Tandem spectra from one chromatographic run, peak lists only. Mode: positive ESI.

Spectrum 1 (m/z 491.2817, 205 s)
peaks <- data.frame(mz = c(491.2802, 474.2693, 473.2673, 455.2644, 433.2839, 415.2608, 319.1390, 275.1108, 228.1212, 216.1220, 202.1048, 201.1232, 185.0924, 177.0396),
  ab = c(1.00, 0.05, 0.20, 0.10, 0.06, 0.06, 0.06, 0.46, 0.06, 0.08, 0.16, 0.06, 0.06, 0.06))

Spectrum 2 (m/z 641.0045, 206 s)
peaks <- data.frame(mz = c(640.9961, 639.3581, 639.2725, 603.0308, 602.0230, 601.9481, 581.7643, 529.3104, 411.2317, 311.1371, 233.1181, 218.0433, 164.0986, 110.0765),
  ab = c(0.14, 0.06, 0.10, 0.15, 1.00, 0.06, 0.08, 0.08, 0.07, 0.07, 0.06, 0.06, 0.07, 0.06))

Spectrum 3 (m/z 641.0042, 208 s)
peaks <- data.frame(mz = c(639.2684, 622.0224, 603.0256, 602.0207, 601.3070, 540.0010, 522.5567, 518.0026, 382.1778, 286.1812, 244.1735, 200.1385, 176.0823, 167.0613),
  ab = c(0.10, 0.17, 0.15, 1.00, 0.09, 0.13, 0.10, 0.09, 0.10, 0.09, 0.10, 0.09, 0.10, 0.09))

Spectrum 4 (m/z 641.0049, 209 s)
peaks <- data.frame(mz = c(641.0096, 603.0185, 602.0253, 540.0169, 518.0096, 478.1381, 454.3059, 452.1131, 309.1086, 298.1168, 234.0962, 221.1230, 213.1255, 211.1494),
  ab = c(0.09, 0.21, 1.00, 0.09, 0.11, 0.07, 0.07, 0.07, 0.07, 0.07, 0.09, 0.07, 0.14, 0.08))

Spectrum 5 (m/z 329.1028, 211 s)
peaks <- data.frame(mz = c(329.1041, 302.0980, 302.0786, 249.0656, 216.1234, 209.0893, 202.1066, 201.1121, 170.0784, 159.0661, 146.0527, 145.0504, 133.1003, 123.1187),
  ab = c(1.00, 0.07, 0.05, 0.04, 0.08, 0.03, 0.24, 0.03, 0.07, 0.03, 0.03, 0.12, 0.03, 0.03))

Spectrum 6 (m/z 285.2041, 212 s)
peaks <- data.frame(mz = c(285.2045, 228.1260, 227.1339, 216.1048, 216.0653, 203.1118, 202.1076, 184.1324, 145.0510, 123.1175),
  ab = c(0.41, 0.05, 0.05, 1.00, 0.05, 0.07, 0.61, 0.14, 0.32, 0.22))

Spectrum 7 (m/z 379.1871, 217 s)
peaks <- data.frame(mz = c(337.1965, 235.1126, 234.1130, 233.0801, 232.0628, 221.0996, 220.0985, 220.0683, 217.1318, 192.0745, 178.0502, 166.0536, 146.0628, 98.9883),
  ab = c(0.05, 0.06, 1.00, 0.06, 0.05, 0.13, 0.77, 0.08, 0.05, 0.05, 0.52, 0.15, 0.06, 0.05))

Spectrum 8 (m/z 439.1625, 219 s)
peaks <- data.frame(mz = c(276.0810, 275.0803, 257.0676, 240.0668, 239.0588, 221.0484),
  ab = c(0.10, 1.00, 0.38, 0.04, 0.16, 0.05))

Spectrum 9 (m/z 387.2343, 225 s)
peaks <- data.frame(mz = c(387.2332, 385.2225, 369.2230, 299.1352, 239.1157, 187.0542, 180.0853, 173.0808, 170.0601, 159.0974, 130.0595, 123.0441, 120.0839, 109.1002),
  ab = c(1.00, 0.17, 0.23, 0.07, 0.07, 0.11, 0.07, 0.20, 0.08, 0.09, 0.07, 0.09, 0.11, 0.07))

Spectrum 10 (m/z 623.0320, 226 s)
peaks <- data.frame(mz = c(623.0317, 558.0171, 541.0092, 540.0058, 477.9885, 475.9936, 457.9835, 455.9868, 415.9724, 413.9777, 393.9700, 351.9592, 331.9537, 289.9426),
  ab = c(0.89, 0.32, 0.12, 1.00, 0.39, 0.25, 0.07, 0.21, 0.14, 0.14, 0.24, 0.09, 0.12, 0.08))

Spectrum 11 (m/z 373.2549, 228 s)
peaks <- data.frame(mz = c(373.2526, 313.2021, 311.1133, 247.9304, 234.1034, 230.0630, 213.0695, 211.0309, 207.0299, 203.1179, 202.1077, 175.0549, 113.0720, 100.9620),
  ab = c(1.00, 0.09, 0.08, 0.09, 0.11, 0.08, 0.08, 0.08, 0.09, 0.11, 0.44, 0.07, 0.08, 0.07))

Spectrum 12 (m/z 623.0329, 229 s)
peaks <- data.frame(mz = c(623.0331, 558.0173, 541.0091, 540.0066, 477.9900, 475.9938, 457.9836, 455.9866, 415.9731, 413.9758, 393.9710, 351.9585, 331.9532, 289.9426),
  ab = c(0.98, 0.34, 0.12, 1.00, 0.37, 0.24, 0.06, 0.21, 0.15, 0.16, 0.21, 0.08, 0.12, 0.06))

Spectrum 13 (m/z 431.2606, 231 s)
peaks <- data.frame(mz = c(431.2596, 415.2576, 414.2512, 413.2487, 395.2382, 373.2539, 231.0835, 217.1028),
  ab = c(1.00, 0.03, 0.11, 0.59, 0.04, 0.03, 0.13, 0.10))

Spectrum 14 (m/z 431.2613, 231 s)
peaks <- data.frame(mz = c(431.2594, 414.2523, 413.2495, 395.2377, 373.2534, 355.2437, 231.0839, 217.1040),
  ab = c(1.00, 0.17, 0.76, 0.09, 0.04, 0.03, 0.20, 0.05))

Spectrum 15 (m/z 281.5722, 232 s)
peaks <- data.frame(mz = c(253.0632, 252.0829, 251.0635, 239.0858, 227.1375, 219.0615, 213.0632, 202.1072, 159.0554, 145.0500, 144.0711, 134.0600, 123.1149, 110.0647),
  ab = c(0.15, 0.15, 0.15, 0.10, 0.12, 0.10, 0.10, 1.00, 0.18, 0.30, 0.10, 0.10, 0.24, 0.10))

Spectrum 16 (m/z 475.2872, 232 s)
peaks <- data.frame(mz = c(475.2878, 473.2686, 458.2758, 457.2767, 417.2862, 294.1552, 276.1120, 275.1105, 261.1280, 217.1092),
  ab = c(1.00, 0.05, 0.26, 0.72, 0.06, 0.04, 0.06, 0.95, 0.14, 0.05))

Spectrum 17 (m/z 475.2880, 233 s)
peaks <- data.frame(mz = c(475.2889, 473.2653, 457.2763, 417.2779, 411.2637, 276.1116, 275.1597, 275.1068, 265.1699, 264.0868, 261.1288, 185.0971, 140.0262, 123.0507),
  ab = c(1.00, 0.04, 0.34, 0.06, 0.03, 0.08, 0.03, 0.49, 0.04, 0.04, 0.14, 0.04, 0.03, 0.04))

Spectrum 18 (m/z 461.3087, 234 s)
peaks <- data.frame(mz = c(461.3069, 443.2971, 345.1916, 299.0518, 295.0401, 261.1365, 259.1664, 258.1661, 248.1891, 218.1390, 202.1091, 201.1101, 158.0891, 148.0366),
  ab = c(1.00, 0.03, 0.02, 0.02, 0.02, 0.04, 0.03, 0.11, 0.03, 0.02, 0.04, 0.03, 0.04, 0.02))

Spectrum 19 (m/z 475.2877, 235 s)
peaks <- data.frame(mz = c(475.2863, 458.2809, 457.2772, 439.2627, 417.2812, 399.2793, 276.1114, 275.1099, 261.1306, 217.1064),
  ab = c(1.00, 0.13, 0.64, 0.06, 0.03, 0.03, 0.07, 0.71, 0.09, 0.04))

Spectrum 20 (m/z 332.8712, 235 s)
peaks <- data.frame(mz = c(331.2079, 259.0438, 245.1479, 228.1259, 227.1353, 216.1217, 202.1074, 159.0695, 145.0500, 144.0691, 135.0810, 123.1174, 115.0410, 99.0473),
  ab = c(0.17, 0.10, 0.38, 0.12, 0.11, 1.00, 0.89, 0.21, 0.20, 0.12, 0.10, 0.36, 0.16, 0.18))

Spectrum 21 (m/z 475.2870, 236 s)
peaks <- data.frame(mz = c(475.2878, 458.2782, 457.2757, 440.2698, 439.2667, 276.1126, 275.1100),
  ab = c(0.95, 0.14, 0.61, 0.04, 0.22, 0.13, 1.00))

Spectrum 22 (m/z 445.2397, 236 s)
peaks <- data.frame(mz = c(445.2375, 428.2378, 427.2307, 412.2646, 409.2144, 406.7520, 359.2523, 240.1579, 235.0970, 232.0900, 231.0843, 227.0786, 202.1090, 113.9859),
  ab = c(1.00, 0.05, 0.07, 0.03, 0.03, 0.04, 0.03, 0.09, 0.03, 0.05, 0.52, 0.04, 0.04, 0.03))

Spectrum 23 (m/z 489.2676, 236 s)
peaks <- data.frame(mz = c(489.2675, 473.2530, 472.2486, 471.2536, 413.2552, 366.1324, 275.1116, 251.0754, 221.0649, 214.0744, 164.0276, 144.1004, 140.0668, 130.0553),
  ab = c(1.00, 0.05, 0.04, 0.23, 0.04, 0.04, 0.56, 0.06, 0.05, 0.05, 0.04, 0.05, 0.05, 0.05))

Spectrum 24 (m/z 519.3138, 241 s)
peaks <- data.frame(mz = c(519.3113, 517.3052, 502.2964, 501.2976, 484.2915, 483.3012, 461.3063, 445.2426, 320.1375, 319.1337, 313.2054, 305.1545),
  ab = c(1.00, 0.04, 0.10, 0.31, 0.06, 0.08, 0.09, 0.07, 0.23, 0.86, 0.04, 0.04))

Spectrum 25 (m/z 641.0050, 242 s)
peaks <- data.frame(mz = c(640.9999, 638.4166, 637.4247, 622.0615, 622.0218, 603.0344, 602.0234, 582.0225, 547.2363, 546.2239, 449.1626, 394.9731, 385.1000, 230.0951),
  ab = c(0.19, 0.11, 0.10, 0.11, 0.23, 0.22, 1.00, 0.12, 0.12, 0.25, 0.11, 0.09, 0.09, 0.09))

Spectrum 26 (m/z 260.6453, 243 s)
peaks <- data.frame(mz = c(235.1320, 230.0975, 229.0887, 202.1073, 191.1458, 186.1059, 185.0993, 177.1264, 171.0810, 170.0750, 145.1004, 127.0355, 126.0242, 107.0503),
  ab = c(0.26, 0.21, 0.44, 0.13, 0.19, 0.56, 1.00, 0.23, 0.10, 0.22, 0.15, 0.44, 0.21, 0.15))

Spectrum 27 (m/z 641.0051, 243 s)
peaks <- data.frame(mz = c(637.4230, 623.0265, 622.0238, 603.0190, 602.0233, 546.2175, 540.0013, 538.0045, 518.0161, 330.9228, 267.9416, 213.1213, 161.0970, 131.0666),
  ab = c(0.08, 0.11, 0.31, 0.16, 1.00, 0.42, 0.16, 0.09, 0.09, 0.09, 0.08, 0.10, 0.08, 0.08))

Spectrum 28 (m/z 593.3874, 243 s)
peaks <- data.frame(mz = c(593.3865, 591.3677, 452.0622, 351.1817, 340.0536, 294.0828, 281.0793, 240.9144, 231.0756, 218.0503, 215.1094, 209.1172, 185.0961, 142.0903),
  ab = c(1.00, 0.03, 0.02, 0.03, 0.02, 0.02, 0.02, 0.02, 0.03, 0.02, 0.02, 0.02, 0.02, 0.02))

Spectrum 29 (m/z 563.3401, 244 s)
peaks <- data.frame(mz = c(563.3436, 546.3292, 545.3333, 545.1512, 535.1156, 527.3375, 474.0995, 364.1685, 363.1611, 328.1040, 281.0749, 247.0969, 239.0477, 180.0951),
  ab = c(1.00, 0.06, 0.19, 0.05, 0.06, 0.05, 0.05, 0.17, 0.46, 0.06, 0.09, 0.06, 0.05, 0.05))

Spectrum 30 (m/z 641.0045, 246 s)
peaks <- data.frame(mz = c(641.0005, 639.4137, 638.4192, 637.4104, 622.0164, 603.0263, 602.9943, 602.0261, 540.0031, 455.9895, 363.1512, 334.1978, 233.0875, 225.1049),
  ab = c(0.07, 0.11, 0.16, 0.31, 0.06, 0.10, 0.05, 1.00, 0.06, 0.11, 0.10, 0.06, 0.06, 0.06))

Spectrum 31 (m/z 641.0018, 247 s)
peaks <- data.frame(mz = c(639.4276, 638.4118, 637.4111, 603.3187, 603.0285, 602.0220, 582.0094, 540.0073, 399.2005, 324.0609, 296.1269, 204.9774, 158.0966, 101.0748),
  ab = c(0.07, 0.11, 0.20, 0.06, 0.21, 1.00, 0.08, 0.08, 0.06, 0.06, 0.06, 0.06, 0.06, 0.09))

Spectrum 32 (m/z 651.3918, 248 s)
peaks <- data.frame(mz = c(651.3913, 635.3916, 634.3819, 633.3804, 616.3638, 602.0295, 594.3804, 593.3942, 575.3768, 452.2132, 451.2185, 421.6569, 359.2513, 268.1000),
  ab = c(1.00, 0.02, 0.14, 0.18, 0.02, 0.02, 0.02, 0.03, 0.02, 0.02, 0.12, 0.02, 0.02, 0.05))

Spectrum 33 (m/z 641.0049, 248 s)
peaks <- data.frame(mz = c(640.9990, 604.0233, 603.0236, 602.0253, 601.9154, 582.0299, 540.0786, 540.0087, 356.1877, 330.0752, 265.0911, 213.0479, 136.0784, 116.0688),
  ab = c(0.25, 0.08, 0.11, 1.00, 0.07, 0.07, 0.08, 0.12, 0.08, 0.10, 0.08, 0.08, 0.08, 0.08))

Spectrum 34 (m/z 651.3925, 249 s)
peaks <- data.frame(mz = c(651.3928, 633.3893, 496.1522, 451.2108, 410.2043, 369.1250, 348.1645, 335.1631, 284.0659, 268.0996, 243.0974, 231.0950, 204.0660, 103.0423),
  ab = c(1.00, 0.10, 0.05, 0.06, 0.05, 0.05, 0.05, 0.08, 0.05, 0.07, 0.05, 0.05, 0.05, 0.06))

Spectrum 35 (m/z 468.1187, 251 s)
peaks <- data.frame(mz = c(468.1178, 450.1024, 359.0680, 337.2009, 332.0593, 331.0730, 315.0880, 304.0772, 303.0831, 287.0807, 231.0731, 202.1083, 120.9650, 101.0079),
  ab = c(1.00, 0.16, 0.11, 0.06, 0.09, 0.12, 0.07, 0.06, 0.06, 0.06, 0.07, 0.06, 0.06, 0.06))

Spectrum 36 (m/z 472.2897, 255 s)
peaks <- data.frame(mz = c(472.2887, 457.2828, 275.1096, 259.1754, 258.1698, 242.1371, 217.1276, 216.1221, 201.1146, 159.0707, 145.0508, 123.1177, 102.0946, 101.0255),
  ab = c(0.09, 0.08, 0.07, 0.17, 0.89, 0.06, 0.06, 1.00, 0.15, 0.17, 0.10, 0.15, 0.13, 0.16))

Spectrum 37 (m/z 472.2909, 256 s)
peaks <- data.frame(mz = c(457.2789, 371.2178, 331.1922, 324.2134, 302.1961, 275.1131, 259.1723, 258.1707, 216.1231, 202.1055, 201.1084, 159.0659, 145.0472, 123.1171),
  ab = c(0.23, 0.32, 0.15, 0.16, 0.11, 0.36, 0.09, 0.44, 1.00, 0.26, 0.14, 0.41, 0.10, 0.21))

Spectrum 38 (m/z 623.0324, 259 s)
peaks <- data.frame(mz = c(623.0317, 558.0151, 541.0069, 540.0060, 477.9900, 475.9924, 457.9833, 455.9875, 415.9729, 413.9768, 393.9707, 351.9601, 331.9534, 289.9431),
  ab = c(0.97, 0.37, 0.13, 1.00, 0.43, 0.24, 0.07, 0.23, 0.14, 0.17, 0.25, 0.10, 0.13, 0.07))

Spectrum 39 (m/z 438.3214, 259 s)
peaks <- data.frame(mz = c(438.3192, 339.2447, 338.2329, 337.2076, 299.2034, 298.2008, 281.1737, 278.0880, 223.0918, 213.1209, 202.1098, 196.1351, 195.1316, 193.0359),
  ab = c(0.41, 0.13, 1.00, 0.16, 0.19, 0.66, 0.09, 0.10, 0.10, 0.10, 0.17, 0.13, 0.09, 0.09))

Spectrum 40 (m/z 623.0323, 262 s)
peaks <- data.frame(mz = c(623.0324, 558.0172, 541.0101, 540.0065, 477.9886, 475.9938, 457.9829, 455.9865, 415.9725, 413.9766, 393.9706, 351.9611, 331.9532, 289.9435),
  ab = c(1.00, 0.28, 0.12, 0.99, 0.38, 0.20, 0.07, 0.20, 0.14, 0.12, 0.21, 0.08, 0.11, 0.07))

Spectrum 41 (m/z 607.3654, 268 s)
peaks <- data.frame(mz = c(607.3663, 590.3670, 549.3670, 407.1974, 389.1144, 336.1617, 329.1257, 327.2401, 277.1147, 271.0804, 233.0637, 202.1102, 192.1060, 130.0551),
  ab = c(1.00, 0.08, 0.08, 0.10, 0.06, 0.06, 0.05, 0.05, 0.05, 0.05, 0.05, 0.06, 0.05, 0.06))

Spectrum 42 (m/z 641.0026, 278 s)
peaks <- data.frame(mz = c(641.0102, 603.0220, 602.0250, 601.9656, 518.0195, 477.9932, 456.9892, 423.2745, 293.2088, 270.0019, 224.0342, 216.1197, 138.0667, 120.0778),
  ab = c(0.40, 0.12, 1.00, 0.12, 0.12, 0.12, 0.10, 0.10, 0.19, 0.11, 0.13, 0.14, 0.13, 0.15))

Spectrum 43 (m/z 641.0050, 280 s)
peaks <- data.frame(mz = c(641.0104, 639.3838, 603.0328, 602.0214, 574.1288, 526.8993, 474.0986, 461.6534, 421.1620, 363.0159, 355.1920, 293.2043, 283.1447, 155.0898),
  ab = c(0.09, 0.06, 0.13, 1.00, 0.06, 0.07, 0.07, 0.06, 0.07, 0.06, 0.07, 0.06, 0.07, 0.07))

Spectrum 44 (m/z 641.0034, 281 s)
peaks <- data.frame(mz = c(622.0280, 609.4117, 603.0294, 602.0187, 562.0026, 540.0131, 503.0687, 378.1935, 328.9992, 311.2274, 282.0616, 268.1114, 216.1242, 123.1179),
  ab = c(0.07, 0.06, 0.19, 1.00, 0.12, 0.08, 0.06, 0.06, 0.08, 0.06, 0.06, 0.07, 0.06, 0.07))

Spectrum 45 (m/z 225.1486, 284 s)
peaks <- data.frame(mz = c(225.1473, 210.1270, 196.1033, 195.1036, 177.0909, 176.9583, 176.0177, 168.0780, 167.0701, 149.0561, 122.0746, 109.0647, 106.0785, 100.1111),
  ab = c(1.00, 0.40, 0.06, 0.15, 0.15, 0.04, 0.04, 0.15, 0.07, 0.05, 0.05, 0.07, 0.04, 0.04))

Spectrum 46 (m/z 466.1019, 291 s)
peaks <- data.frame(mz = c(466.1046, 450.1000, 438.1062, 423.2468, 385.1563, 371.1783, 369.1899, 330.0745, 309.2667, 279.1535, 257.1133, 145.0484, 120.0895, 95.0166),
  ab = c(1.00, 0.06, 0.12, 0.07, 0.06, 0.07, 0.07, 0.06, 0.07, 0.09, 0.06, 0.07, 0.10, 0.07))

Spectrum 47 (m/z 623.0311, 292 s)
peaks <- data.frame(mz = c(623.0305, 558.0147, 541.0074, 540.0038, 477.9866, 475.9908, 457.9801, 455.9856, 415.9705, 413.9744, 393.9684, 351.9569, 331.9525, 289.9416),
  ab = c(0.87, 0.35, 0.13, 1.00, 0.39, 0.24, 0.07, 0.22, 0.16, 0.15, 0.25, 0.11, 0.12, 0.07))

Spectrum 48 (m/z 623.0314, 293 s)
peaks <- data.frame(mz = c(623.0316, 558.0154, 541.0087, 540.0047, 477.9880, 475.9931, 457.9816, 455.9869, 415.9714, 413.9763, 393.9698, 351.9602, 331.9534, 289.9415),
  ab = c(0.90, 0.35, 0.13, 1.00, 0.42, 0.20, 0.06, 0.20, 0.13, 0.16, 0.25, 0.09, 0.12, 0.09))

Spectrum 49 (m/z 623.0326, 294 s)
peaks <- data.frame(mz = c(623.0327, 558.0157, 541.0068, 540.0050, 477.9890, 475.9924, 455.9865, 415.9708, 413.9751, 393.9698, 373.9650, 351.9603, 331.9526, 289.9421),
  ab = c(0.91, 0.36, 0.15, 1.00, 0.40, 0.26, 0.20, 0.16, 0.18, 0.25, 0.06, 0.08, 0.13, 0.08))

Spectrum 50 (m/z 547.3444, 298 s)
peaks <- data.frame(mz = c(547.3452, 531.3378, 530.3384, 529.3342, 489.3406, 472.3339, 471.3221, 364.1623, 363.1616, 306.1608, 305.1598),
  ab = c(1.00, 0.03, 0.20, 0.75, 0.04, 0.04, 0.08, 0.09, 0.65, 0.04, 0.07))

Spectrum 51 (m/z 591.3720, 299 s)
peaks <- data.frame(mz = c(591.3719, 575.3749, 574.3653, 574.3162, 573.3615, 533.3668, 515.3459, 408.1970, 407.1894, 349.1861),
  ab = c(1.00, 0.02, 0.11, 0.02, 0.34, 0.03, 0.02, 0.05, 0.16, 0.02))

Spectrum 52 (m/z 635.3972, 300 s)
peaks <- data.frame(mz = c(635.3967, 619.3910, 618.3929, 617.3893, 578.4047, 577.3878, 452.2122, 451.2152),
  ab = c(1.00, 0.01, 0.08, 0.23, 0.01, 0.03, 0.02, 0.11))

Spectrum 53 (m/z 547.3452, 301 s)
peaks <- data.frame(mz = c(547.3455, 531.3397, 530.3399, 529.3348, 489.3409, 471.3303, 365.1620, 364.1664, 363.1627, 305.1609),
  ab = c(1.00, 0.03, 0.23, 0.79, 0.07, 0.06, 0.04, 0.10, 0.58, 0.06))

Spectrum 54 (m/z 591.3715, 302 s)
peaks <- data.frame(mz = c(591.3718, 575.3652, 574.3640, 573.3597, 533.3723, 515.3557, 408.1904, 407.1885, 349.1775),
  ab = c(1.00, 0.03, 0.08, 0.44, 0.03, 0.03, 0.03, 0.17, 0.02))

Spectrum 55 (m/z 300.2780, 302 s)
peaks <- data.frame(mz = c(298.3467, 283.2617, 261.1853, 257.2477, 235.1675, 209.1489, 202.1050, 190.9953, 184.1193, 141.1468, 140.1438, 139.1140, 123.1202, 116.1049),
  ab = c(0.06, 0.09, 0.12, 0.06, 0.09, 0.11, 0.07, 0.06, 0.06, 0.11, 1.00, 0.06, 0.08, 0.06))

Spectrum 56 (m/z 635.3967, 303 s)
peaks <- data.frame(mz = c(635.3995, 619.3952, 618.3931, 617.3891, 578.3958, 577.3895, 559.3822, 452.2147, 451.2150, 393.2067),
  ab = c(1.00, 0.03, 0.07, 0.25, 0.02, 0.03, 0.02, 0.01, 0.10, 0.01))

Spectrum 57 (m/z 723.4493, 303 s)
peaks <- data.frame(mz = c(723.4509, 707.4570, 706.4412, 705.4413, 622.0172, 539.2531, 378.8425, 317.0910, 287.0784, 281.0742, 231.0615, 128.1105, 110.0757, 103.0424),
  ab = c(1.00, 0.02, 0.02, 0.11, 0.02, 0.02, 0.01, 0.01, 0.02, 0.02, 0.02, 0.02, 0.02, 0.02))

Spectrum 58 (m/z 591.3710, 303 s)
peaks <- data.frame(mz = c(591.3715, 574.3600, 573.3571, 533.3654, 408.1978, 407.1913, 341.7394, 285.1426, 283.1001, 280.2672, 240.1454, 239.1335, 220.1805, 119.0901),
  ab = c(1.00, 0.10, 0.26, 0.08, 0.07, 0.19, 0.03, 0.03, 0.02, 0.02, 0.03, 0.03, 0.02, 0.03))

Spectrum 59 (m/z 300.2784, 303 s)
peaks <- data.frame(mz = c(298.3470, 257.2493, 246.1336, 236.1391, 235.1634, 229.1301, 228.1782, 209.1462, 202.1121, 145.0539, 141.1428, 140.1421, 126.0280, 95.0894),
  ab = c(0.41, 0.33, 0.37, 0.25, 0.64, 0.28, 0.27, 0.87, 0.91, 0.36, 0.61, 1.00, 0.26, 0.25))

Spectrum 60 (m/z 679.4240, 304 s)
peaks <- data.frame(mz = c(679.4255, 666.8716, 663.4157, 662.4103, 661.4157, 622.4299, 621.4183, 603.4201, 495.2444, 385.1497, 190.0494),
  ab = c(1.00, 0.01, 0.02, 0.05, 0.15, 0.01, 0.03, 0.01, 0.05, 0.01, 0.01))

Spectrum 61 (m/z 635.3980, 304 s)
peaks <- data.frame(mz = c(635.3967, 619.3895, 618.3933, 617.3880, 559.3839, 451.2166, 337.2124, 331.2191, 329.1010, 291.1968, 233.1705, 159.1202, 140.1192, 128.0518),
  ab = c(1.00, 0.03, 0.02, 0.16, 0.02, 0.12, 0.03, 0.03, 0.03, 0.03, 0.02, 0.02, 0.02, 0.04))

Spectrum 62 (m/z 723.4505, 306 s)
peaks <- data.frame(mz = c(723.4487, 706.4404, 705.4389, 665.4226, 647.4341, 540.2729, 539.2675, 514.0659, 413.1828, 393.2354, 388.1253, 263.1261, 238.1923, 104.0437),
  ab = c(1.00, 0.05, 0.07, 0.02, 0.02, 0.02, 0.02, 0.02, 0.01, 0.01, 0.01, 0.01, 0.01, 0.01))

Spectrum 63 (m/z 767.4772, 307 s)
peaks <- data.frame(mz = c(767.4742, 750.4893, 749.5206, 749.4734, 705.9803, 602.9869, 454.2004, 453.1973, 389.0523, 387.1738, 382.8069, 298.2132, 191.0833, 103.0407),
  ab = c(1.00, 0.04, 0.04, 0.04, 0.05, 0.03, 0.09, 0.08, 0.04, 0.05, 0.04, 0.04, 0.04, 0.04))

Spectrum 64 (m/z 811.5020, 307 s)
peaks <- data.frame(mz = c(811.5063, 754.3773, 681.3590, 622.0400, 480.2664, 468.2845, 356.1841, 355.1877, 349.1694, 333.2021, 311.0651, 277.0307, 147.0657, 103.0422),
  ab = c(1.00, 0.04, 0.04, 0.05, 0.07, 0.04, 0.05, 0.09, 0.05, 0.13, 0.04, 0.04, 0.05, 0.04))

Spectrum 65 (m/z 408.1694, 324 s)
peaks <- data.frame(mz = c(315.1110, 297.0997, 287.0811, 269.0689, 259.0491, 241.0400, 235.0984, 217.0814, 167.0699, 150.0662, 149.0602, 121.0285),
  ab = c(0.41, 0.10, 0.17, 0.07, 0.33, 0.05, 0.04, 0.15, 0.11, 0.08, 1.00, 0.18))

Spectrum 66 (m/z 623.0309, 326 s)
peaks <- data.frame(mz = c(623.0331, 558.0182, 541.0104, 540.0068, 477.9895, 475.9936, 457.9811, 455.9891, 415.9729, 413.9782, 393.9704, 351.9601, 331.9529, 289.9434),
  ab = c(1.00, 0.33, 0.12, 1.00, 0.40, 0.24, 0.07, 0.23, 0.12, 0.15, 0.25, 0.10, 0.12, 0.07))

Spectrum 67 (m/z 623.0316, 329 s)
peaks <- data.frame(mz = c(623.0326, 558.0168, 541.0076, 540.0060, 477.9883, 475.9924, 457.9842, 455.9857, 415.9720, 413.9764, 393.9691, 351.9607, 331.9525, 289.9420),
  ab = c(0.92, 0.36, 0.14, 1.00, 0.36, 0.21, 0.06, 0.20, 0.14, 0.13, 0.22, 0.10, 0.14, 0.07))

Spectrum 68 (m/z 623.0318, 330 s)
peaks <- data.frame(mz = c(623.0311, 558.0167, 541.0078, 540.0058, 477.9889, 475.9920, 457.9832, 455.9864, 415.9717, 413.9769, 393.9702, 351.9602, 331.9520, 289.9425),
  ab = c(1.00, 0.33, 0.11, 0.94, 0.41, 0.21, 0.08, 0.18, 0.13, 0.14, 0.20, 0.06, 0.10, 0.06))

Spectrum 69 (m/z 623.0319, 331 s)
peaks <- data.frame(mz = c(623.0320, 558.0148, 541.0040, 540.0059, 477.9884, 475.9929, 457.9823, 455.9858, 415.9704, 413.9764, 393.9701, 351.9601, 331.9523, 289.9426),
  ab = c(1.00, 0.30, 0.11, 0.96, 0.38, 0.20, 0.06, 0.19, 0.13, 0.13, 0.23, 0.10, 0.13, 0.07))

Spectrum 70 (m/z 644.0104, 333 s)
peaks <- data.frame(mz = c(644.0049, 602.0294, 363.2113, 351.0563, 338.2684, 338.1967, 335.2211, 332.1893, 331.1856, 316.0640, 310.0002, 216.1197, 209.1210, 135.0750),
  ab = c(0.21, 0.10, 0.12, 0.06, 0.09, 0.07, 0.20, 0.46, 1.00, 0.06, 0.06, 0.06, 0.08, 0.06))

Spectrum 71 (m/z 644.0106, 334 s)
peaks <- data.frame(mz = c(644.0145, 602.0122, 366.1542, 365.1683, 336.2207, 335.2192, 333.1956, 332.1891, 331.1868, 289.0127, 186.1058, 174.0683, 159.0648, 120.0880),
  ab = c(0.30, 0.05, 0.07, 0.04, 0.23, 1.00, 0.15, 0.41, 0.87, 0.05, 0.05, 0.04, 0.04, 0.04))

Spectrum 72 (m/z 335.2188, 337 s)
peaks <- data.frame(mz = c(335.2177, 333.2036, 307.1436, 283.2668, 280.0775, 226.0376, 221.1170, 217.1311, 202.1060, 177.0453, 163.1098, 150.0966, 146.0528, 133.1046),
  ab = c(1.00, 0.25, 0.06, 0.09, 0.06, 0.06, 0.08, 0.06, 0.14, 0.06, 0.06, 0.07, 0.06, 0.06))

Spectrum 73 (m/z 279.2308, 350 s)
peaks <- data.frame(mz = c(228.9872, 216.9798, 198.9683, 190.9634, 185.0729, 184.0739, 172.9525, 167.0165, 162.9441, 131.0011, 123.0424, 112.9947, 104.1090, 95.0883),
  ab = c(0.23, 0.37, 0.18, 0.21, 0.14, 1.00, 0.23, 0.10, 0.11, 0.10, 0.12, 0.12, 0.25, 0.10))

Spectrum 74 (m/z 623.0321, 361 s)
peaks <- data.frame(mz = c(623.0309, 558.0147, 541.0076, 540.0056, 477.9883, 475.9928, 457.9811, 455.9870, 415.9713, 413.9756, 393.9695, 351.9592, 331.9555, 289.9428),
  ab = c(0.91, 0.31, 0.13, 1.00, 0.37, 0.19, 0.07, 0.18, 0.15, 0.10, 0.19, 0.09, 0.12, 0.05))

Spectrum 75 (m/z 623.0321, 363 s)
peaks <- data.frame(mz = c(623.0318, 558.0173, 541.0101, 540.0060, 478.9850, 477.9895, 475.9935, 455.9861, 415.9722, 413.9774, 393.9692, 351.9601, 331.9523, 289.9444),
  ab = c(0.97, 0.33, 0.11, 1.00, 0.06, 0.35, 0.24, 0.18, 0.15, 0.14, 0.22, 0.07, 0.12, 0.06))

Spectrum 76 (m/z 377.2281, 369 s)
peaks <- data.frame(mz = c(377.2279, 346.2190, 345.2056, 333.1717, 330.1928, 315.1894, 314.1789, 313.1746, 291.1967, 217.1043, 202.1095, 107.0902, 102.0575, 101.0269),
  ab = c(1.00, 0.03, 0.10, 0.01, 0.01, 0.01, 0.04, 0.23, 0.02, 0.01, 0.02, 0.01, 0.01, 0.01))

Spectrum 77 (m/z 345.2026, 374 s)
peaks <- data.frame(mz = c(345.2024, 324.3787, 306.2001, 266.1314, 233.1489, 228.1241, 202.1101, 201.1357, 147.0845, 144.0620, 124.1205, 123.1176, 106.0395, 102.0932),
  ab = c(1.00, 0.08, 0.05, 0.06, 0.07, 0.08, 0.06, 0.07, 0.07, 0.06, 0.07, 0.14, 0.06, 0.05))

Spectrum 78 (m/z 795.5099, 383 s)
peaks <- data.frame(mz = c(795.5084, 738.5153, 737.5187, 729.4524, 627.3359, 503.1110, 498.2997, 497.2832, 468.3105, 318.2144, 317.2108, 173.0436, 133.0906, 127.0390),
  ab = c(1.00, 0.01, 0.02, 0.01, 0.01, 0.01, 0.01, 0.03, 0.01, 0.01, 0.01, 0.01, 0.01, 0.01))

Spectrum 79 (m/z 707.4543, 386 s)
peaks <- data.frame(mz = c(707.4564, 649.4503, 645.0154, 539.2739, 517.0368, 467.3090, 385.2729, 351.1902, 340.2036, 328.2161, 248.0967, 200.0558, 184.0750, 162.0758),
  ab = c(1.00, 0.03, 0.01, 0.03, 0.01, 0.01, 0.01, 0.01, 0.01, 0.01, 0.01, 0.01, 0.02, 0.01))

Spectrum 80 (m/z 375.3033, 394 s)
peaks <- data.frame(mz = c(375.3011, 315.1924, 251.1798, 250.1735, 249.1635, 235.1506, 223.1490, 222.1409, 211.1514, 209.1303, 208.1255, 197.1302, 195.1156, 157.1035),
  ab = c(0.46, 0.42, 0.53, 0.66, 1.00, 0.61, 0.29, 0.25, 0.13, 0.34, 0.14, 0.21, 0.13, 0.18))

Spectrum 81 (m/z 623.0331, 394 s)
peaks <- data.frame(mz = c(623.0300, 558.0155, 541.0075, 540.0050, 477.9884, 475.9919, 457.9826, 455.9856, 415.9721, 413.9767, 393.9703, 351.9585, 331.9533, 289.9424),
  ab = c(1.00, 0.31, 0.14, 0.99, 0.40, 0.20, 0.06, 0.21, 0.12, 0.16, 0.24, 0.09, 0.12, 0.05))

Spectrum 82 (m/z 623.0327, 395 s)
peaks <- data.frame(mz = c(623.0289, 558.0145, 541.0041, 540.0034, 477.9868, 475.9907, 457.9827, 455.9863, 415.9722, 413.9760, 393.9682, 351.9568, 331.9521, 289.9411),
  ab = c(0.91, 0.33, 0.11, 1.00, 0.36, 0.25, 0.08, 0.24, 0.16, 0.12, 0.28, 0.09, 0.12, 0.10))

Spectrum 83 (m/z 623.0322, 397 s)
peaks <- data.frame(mz = c(623.0325, 558.0166, 541.0060, 540.0070, 478.9873, 477.9889, 475.9951, 455.9891, 415.9733, 413.9774, 393.9725, 351.9586, 331.9535, 289.9445),
  ab = c(0.94, 0.37, 0.14, 1.00, 0.07, 0.41, 0.22, 0.18, 0.14, 0.16, 0.23, 0.12, 0.16, 0.06))

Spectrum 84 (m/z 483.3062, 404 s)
peaks <- data.frame(mz = c(483.3074, 465.2968, 451.2669, 438.3048, 437.3002, 424.2544, 423.2477, 407.2824, 325.2131, 311.1959, 283.1625, 255.1643, 201.0858, 163.0735),
  ab = c(1.00, 0.14, 0.11, 0.19, 0.72, 0.33, 0.74, 0.12, 0.19, 0.15, 0.23, 0.13, 0.25, 0.94))

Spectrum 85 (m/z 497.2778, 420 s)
peaks <- data.frame(mz = c(497.2769, 443.2348, 442.2184, 441.2141, 386.1594, 385.1543, 235.0513),
  ab = c(1.00, 0.02, 0.12, 0.41, 0.02, 0.03, 0.03))

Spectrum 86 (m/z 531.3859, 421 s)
peaks <- data.frame(mz = c(531.3862, 475.2852, 419.2266, 370.3271, 364.1789, 363.1721, 350.1759, 307.1082, 298.3472, 251.0483, 220.1819),
  ab = c(1.00, 0.01, 0.02, 0.01, 0.03, 0.20, 0.01, 0.12, 0.01, 0.07, 0.01))

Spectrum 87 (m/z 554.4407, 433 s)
peaks <- data.frame(mz = c(554.4438, 552.6096, 366.3401, 341.3237, 340.3212, 284.2653, 283.2627, 123.1172, 115.0422, 102.0940),
  ab = c(0.10, 0.06, 0.04, 0.23, 1.00, 0.08, 0.39, 0.11, 0.05, 0.07))

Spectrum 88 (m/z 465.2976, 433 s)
peaks <- data.frame(mz = c(465.2973, 369.3566, 368.3517, 347.2477, 328.3228, 311.2960, 301.0691, 263.1158, 197.1422, 184.1669, 175.1390, 155.0882, 131.0880, 102.0947),
  ab = c(0.43, 0.06, 1.00, 0.05, 0.09, 0.50, 0.05, 0.05, 0.04, 0.05, 0.04, 0.04, 0.09, 0.13))

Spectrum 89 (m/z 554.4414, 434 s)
peaks <- data.frame(mz = c(554.4465, 552.6061, 422.3974, 366.3378, 341.3231, 340.3192, 284.2710, 283.2610, 123.1166, 102.0933),
  ab = c(0.09, 0.11, 0.04, 0.05, 0.18, 1.00, 0.07, 0.47, 0.13, 0.10))

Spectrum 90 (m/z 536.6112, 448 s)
peaks <- data.frame(mz = c(536.6084, 534.5936, 500.3336, 479.3274, 329.0725, 291.1981, 285.3327, 284.3283, 262.1415, 251.7494, 244.0875, 186.1027, 184.0854, 135.0797),
  ab = c(1.00, 0.03, 0.01, 0.01, 0.01, 0.01, 0.01, 0.04, 0.01, 0.01, 0.01, 0.01, 0.01, 0.01))

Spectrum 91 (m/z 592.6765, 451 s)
peaks <- data.frame(mz = c(592.6699, 590.6403, 576.5899, 451.3188, 419.1039, 353.0367, 340.3917, 315.1059, 313.3575, 310.3188, 284.3196, 181.1119, 175.1546, 157.1042),
  ab = c(1.00, 0.02, 0.02, 0.02, 0.02, 0.01, 0.03, 0.01, 0.02, 0.01, 0.04, 0.02, 0.02, 0.02))

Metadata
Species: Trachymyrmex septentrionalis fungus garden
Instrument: maXis
Study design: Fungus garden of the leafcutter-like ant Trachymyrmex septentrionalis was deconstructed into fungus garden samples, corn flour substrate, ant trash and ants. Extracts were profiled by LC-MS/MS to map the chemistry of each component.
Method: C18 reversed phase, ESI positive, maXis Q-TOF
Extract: dichloromethane:methanol 2:1
Material: fungus garden
Project: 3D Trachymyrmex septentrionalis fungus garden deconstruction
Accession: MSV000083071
